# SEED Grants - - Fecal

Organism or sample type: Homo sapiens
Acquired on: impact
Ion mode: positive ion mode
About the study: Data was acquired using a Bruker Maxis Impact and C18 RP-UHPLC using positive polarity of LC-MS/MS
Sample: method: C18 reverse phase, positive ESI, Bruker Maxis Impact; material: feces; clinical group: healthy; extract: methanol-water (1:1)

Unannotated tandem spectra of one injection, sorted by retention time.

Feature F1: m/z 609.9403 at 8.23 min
strong (>30%): 117.092 157.120 175.132 180.991 215.131 279.234 563.381 607.059 607.418 608.416

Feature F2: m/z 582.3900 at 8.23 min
strong (>30%): 582.389
medium (5-30%): 95.086 101.060 117.092 157.126 180.992 263.000 532.838 579.414 580.362

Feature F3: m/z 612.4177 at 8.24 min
strong (>30%): 612.419
weak (<5%): 117.091 175.133 233.181 315.099 389.255 609.329 609.417 609.914 610.425

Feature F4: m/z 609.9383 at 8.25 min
strong (>30%): 115.076 117.093 175.135 233.175 313.199 447.302 505.333 607.406 607.450 608.409

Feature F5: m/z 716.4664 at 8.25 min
strong (>30%): 714.468 716.467
medium (5-30%): 89.061 133.087 144.080 283.269 377.220 399.215 713.452 713.794

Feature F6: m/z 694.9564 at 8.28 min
strong (>30%): 691.500 692.454 692.498 692.952 694.956
medium (5-30%): 133.087 144.076 177.114 184.075 337.112

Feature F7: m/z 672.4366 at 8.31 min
strong (>30%): 670.442 672.441
medium (5-30%): 89.059 133.086 144.074 669.425 669.763 670.101 670.894 670.934

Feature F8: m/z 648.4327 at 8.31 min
strong (>30%): 337.108 612.417 612.917 648.429
medium (5-30%): 133.087 338.110 645.451 645.757 646.421 646.462

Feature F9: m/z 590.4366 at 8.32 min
strong (>30%): 587.420 588.427
medium (5-30%): 117.092 184.894 279.238 470.269 569.420 587.050 587.910 588.362

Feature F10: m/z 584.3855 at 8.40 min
strong (>30%): 584.387
medium (5-30%): 89.061 177.115 267.162 558.023 581.373 582.377

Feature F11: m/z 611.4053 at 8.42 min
strong (>30%): 611.409
medium (5-30%): 309.281 310.281 609.316 609.415
weak (<5%): 89.058 115.075 389.253 597.451 608.895

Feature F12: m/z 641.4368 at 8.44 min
strong (>30%): 641.438
weak (<5%): 115.075 117.090 133.084 175.134 389.256 447.286 563.375 638.415 639.411

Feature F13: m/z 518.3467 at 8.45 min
strong (>30%): 515.382 516.348 518.345
medium (5-30%): 166.089 177.115 515.291 516.287

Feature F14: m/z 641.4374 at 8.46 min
strong (>30%): 641.438
weak (<5%): 117.092 175.134 186.124 389.249 447.296 505.331 621.416 638.417 639.410

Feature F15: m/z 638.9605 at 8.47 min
strong (>30%): 117.092 175.134 233.176 389.254 447.299 635.409 635.750 636.085 636.414 637.438

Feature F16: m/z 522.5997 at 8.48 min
strong (>30%): 522.600
weak (<5%): 121.103 181.025 184.894 270.315 520.339 520.585

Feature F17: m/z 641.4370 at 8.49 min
strong (>30%): 641.438
weak (<5%): 117.092 175.134 233.178 313.201 371.239 389.251 447.294 563.384 621.415

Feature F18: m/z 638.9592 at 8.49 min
strong (>30%): 117.092 175.132 389.253 447.293 505.340 635.413 635.750 636.081
medium (5-30%): 563.376 636.412

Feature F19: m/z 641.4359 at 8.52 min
strong (>30%): 641.437
weak (<5%): 117.091 175.134 186.126 313.197 389.249 447.292 505.336 563.376 621.420

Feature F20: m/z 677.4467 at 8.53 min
strong (>30%): 365.136 641.440 641.937 677.448
medium (5-30%): 337.105 642.437 674.096 674.428 674.763 675.488

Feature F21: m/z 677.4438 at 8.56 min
strong (>30%): 337.106 365.137 641.437 641.936 674.098 674.424 675.455 677.447
medium (5-30%): 642.443 674.761

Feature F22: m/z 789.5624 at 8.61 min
strong (>30%): 787.545 789.564
medium (5-30%): 133.086 184.072 605.550 786.510 787.005 787.423 787.928 788.002

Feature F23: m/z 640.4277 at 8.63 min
strong (>30%): 640.428
medium (5-30%): 115.076 637.441 638.436
weak (<5%): 157.122 305.162 447.291 590.390 637.726 638.068

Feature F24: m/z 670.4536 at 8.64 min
strong (>30%): 670.456
weak (<5%): 89.059 117.090 131.068 640.429 667.385 667.461 667.509 668.750 668.939

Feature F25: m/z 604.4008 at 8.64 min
strong (>30%): 601.047 601.385 601.422 604.397
medium (5-30%): 101.059 365.133 601.726 602.053 602.394 602.433

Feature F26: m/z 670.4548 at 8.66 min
strong (>30%): 670.456
weak (<5%): 89.058 117.091 175.135 233.177 313.197 667.421 668.504 668.742 668.923

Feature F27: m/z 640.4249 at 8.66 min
strong (>30%): 640.426
medium (5-30%): 637.436 637.729 638.432
weak (<5%): 99.083 359.212 621.430 636.928 637.912 638.074

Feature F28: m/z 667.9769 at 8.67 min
strong (>30%): 117.091 175.135 186.124 233.175 389.254 447.290 505.332 622.030 665.413
medium (5-30%): 563.376

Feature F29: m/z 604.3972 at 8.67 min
strong (>30%): 601.053 601.391 604.398
medium (5-30%): 101.060 158.966 261.116 365.129 600.721 601.722 602.392

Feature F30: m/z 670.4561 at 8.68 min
strong (>30%): 670.456
weak (<5%): 117.091 175.134 233.175 389.251 447.294 505.332 563.370 668.748 668.928
